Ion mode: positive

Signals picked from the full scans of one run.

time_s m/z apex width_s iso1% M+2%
948 522.514 2.8e1 7 - -
948 644.606 2.6e1 4 - -
948 632.607 2.1e1 4 - -
948 628.566 1.7e1 4 - -
948 677.651 1.4e1 5 - -
948 149.023 8.1e0 6 - -
949 608.615 3.5e1 8 - -
949 397.217 2.9e1 4 - -
949 619.608 2.6e1 5 - -
949 644.624 1.9e1 7 - -
949 506.479 1.3e1 6 - -
949 391.284 1.0e1 5 - -
949 540.549 3.2e1 6 - -
949 595.598 2.4e1 5 - -
949 115.964 2.2e1 3 - -
949 561.507 1.9e1 15 - -
949 498.499 1.8e1 5 - -
949 556.570 1.7e1 7 - -
949 672.657 1.5e1 10 - -
949 586.529 1.4e1 6 - -
949 693.680 7.1e0 4 - -
949 100.958 6.5e0 5 - -
950 574.545 2.6e1 7 - -
950 678.701 2.0e1 4 - -
950 646.637 2.8e1 9 - -
950 675.654 1.2e1 3 - -
951 581.589 2.3e1 5 - -
951 591.573 1.9e1 4 - -
951 115.969 1.8e1 4 - -
951 702.681 1.5e1 4 - -
951 615.571 1.2e1 3 - -
951 109.523 8.1e0 3 - -
951 102.508 6.1e0 4 - -
952 630.598 2.2e1 5 - -
952 539.537 2.2e1 4 - -
952 637.658 1.1e1 3 - -
952 117.963 1.1e1 6 - -
952 131.532 6.6e0 5 - -
952 146.981 2.6e1 3 - -
952 674.656 2.3e1 9 - -
952 534.501 2.2e1 6 - -
952 658.634 2.1e1 3 - -
952 635.648 1.6e1 5 - -
953 622.630 3.2e1 5 - -
953 604.598 2.7e1 5 - -
953 650.653 2.5e1 6 - -
953 407.336 9.3e0 5 - -
953 186.987 3.4e1 6 - -
953 692.695 2.4e1 7 - -
953 595.588 1.7e1 2 - -
953 114.017 1.4e1 13 - -
953 137.967 1.2e1 5 - -
953 256.919 7.1e0 5 - -
954 596.617 2.6e1 7 - -
954 688.691 1.8e1 10 - -
954 511.521 1.1e1 4 - -
954 716.704 1.1e1 9 - -
954 559.493 1.0e1 4 - -
954 751.518 5.1e0 5 - -
954 487.358 1.2e1 4 - -
955 406.345 2.2e1 3 - -
955 621.611 2.0e1 5 - -
955 594.599 3.6e1 9 - -
955 532.492 1.6e1 5 - -
955 671.636 9.1e0 4 - -
955 105.954 9.0e0 5 - -
956 245.885 3.0e1 8 - -
956 634.626 2.6e1 3 - -
956 563.539 2.2e1 13 - -
956 113.965 8.4e0 7 - -
956 716.208 8.1e0 6 - -
956 705.712 8.1e0 4 - -
956 576.563 3.5e1 6 - -
956 590.570 3.1e1 8 - -
956 624.636 2.4e1 7 - -
956 927.270 1.8e1 3 - -
956 142.992 1.8e1 7 - -
956 101.009 1.4e1 3 - -
957 618.599 2.9e1 7 - -
957 593.583 2.1e1 5 - -
957 575.534 1.9e1 9 - -
957 544.500 1.5e1 5 - -
957 557.463 9.1e0 4 - -
957 715.697 8.1e0 4 - -
957 523.512 1.7e1 4 - -
957 691.697 9.1e0 3 - -
958 284.915 2.6e1 6 - -
958 656.613 1.9e1 8 - -
958 101.509 1.6e1 11 - -
958 115.967 1.3e1 10 - -
958 581.587 2.2e1 7 - -
958 658.644 1.8e1 5 - -
958 927.243 1.6e1 10 - -
958 138.986 1.3e1 5 - -
958 730.738 1.1e1 3 - -
959 602.572 3.0e1 4 - -
959 406.335 2.4e1 7 - -
959 633.610 2.1e1 5 - -
959 690.697 1.7e1 11 - -
959 535.523 1.3e1 4 - -
959 157.084 1.0e1 5 - -
959 632.605 2.8e1 3 - -
959 182.193 1.9e1 5 - -
959 635.636 1.8e1 4 - -
959 658.621 1.8e1 6 - -
959 518.474 1.2e1 4 - -
960 576.547 3.1e1 3 - -
960 591.560 2.4e1 8 - -
960 588.561 2.3e1 3 - -
960 539.536 1.6e1 5 - -
960 537.524 1.6e1 4 - -
960 583.595 1.5e1 5 - -
960 286.916 1.4e1 5 - -
960 619.614 1.4e1 4 - -
960 555.575 1.4e1 4 - -
960 640.606 1.3e1 4 - -
960 608.615 3.4e1 8 - -
960 630.605 3.0e1 7 - -
960 245.881 2.6e1 5 - -
960 145.957 2.4e1 9 - -
961 636.642 3.5e1 12 - -
961 574.545 2.3e1 8 - -
961 674.645 2.1e1 5 - -
961 612.559 1.6e1 3 - -
961 293.287 1.1e1 4 - -
961 171.158 1.1e1 4 - -
961 511.504 9.1e0 3 - -
961 110.022 1.7e1 13 - -
961 453.788 1.7e1 6 - -
962 339.342 1.8e1 9 - -
962 651.647 1.6e1 3 - -
962 484.500 1.4e1 3 - -
962 137.966 8.1e0 5 - -
962 273.168 2.4e1 5 - -
962 586.533 1.7e1 5 - -
962 625.637 1.6e1 3 - -
962 619.472 1.1e1 4 - -
962 302.896 6.1e0 5 - -
963 548.526 2.7e1 14 - -
963 664.681 2.0e1 5 - -
963 671.614 1.2e1 5 - -
964 146.980 3.5e1 6 - -
964 623.627 1.4e1 4 - -
964 700.671 1.3e1 5 - -
964 102.073 9.1e0 7 - -
964 593.582 2.8e1 3 - -
964 686.663 1.4e1 5 - -
964 928.259 9.1e0 3 - -
964 331.206 6.6e0 5 - -
964 113.516 6.0e0 6 - -
965 582.598 3.5e1 4 - -
965 554.566 3.3e1 7 - -
965 113.018 3.1e1 10 - -
965 149.024 1.4e1 11 - -
965 624.645 3.0e1 14 - -
965 524.526 3.0e1 4 - -
965 549.502 1.8e1 7 - -
965 539.545 1.7e1 5 - -
965 575.542 1.4e1 5 - -
965 535.520 1.4e1 4 - -
965 544.480 1.4e1 7 - -
965 687.660 1.0e1 7 - -
966 622.639 3.3e1 8 - -
966 553.551 2.3e1 3 - -
966 605.578 1.8e1 4 - -
966 628.554 1.6e1 5 - -
966 384.349 1.3e1 4 - -
966 100.960 6.2e0 2 - -
966 223.995 3.2e1 8 - -
966 591.585 1.5e1 4 - -
966 173.080 7.1e0 6 - -
967 650.659 3.3e1 4 - -
967 547.499 1.7e1 5 - -
967 666.671 1.6e1 4 - -
967 533.491 1.1e1 5 - -
967 185.118 8.1e0 6 - -
967 634.639 3.2e1 4 44 -
967 157.085 1.2e1 6 - -
967 584.620 1.2e1 9 - -
968 606.590 3.0e1 3 - -
968 660.649 2.7e1 5 - -
968 525.513 1.4e1 4 - -
968 521.491 1.2e1 6 - -
968 654.678 1.2e1 3 - -
968 115.964 1.0e1 3 - -
968 561.525 9.1e0 4 - -
968 536.518 3.5e1 17 - -
968 534.513 2.2e1 5 - -
968 102.128 2.1e1 6 - -
968 633.610 1.9e1 4 - -
968 600.523 1.6e1 6 - -
968 110.019 1.5e1 4 - -
968 679.696 1.2e1 3 - -
968 149.935 7.8e0 4 - -
969 186.985 3.2e1 13 - -
969 140.996 3.5e1 4 - -
969 494.478 1.5e1 7 - -
969 631.597 1.5e1 5 - -
969 147.942 1.3e1 7 - -
969 680.720 1.2e1 4 - -
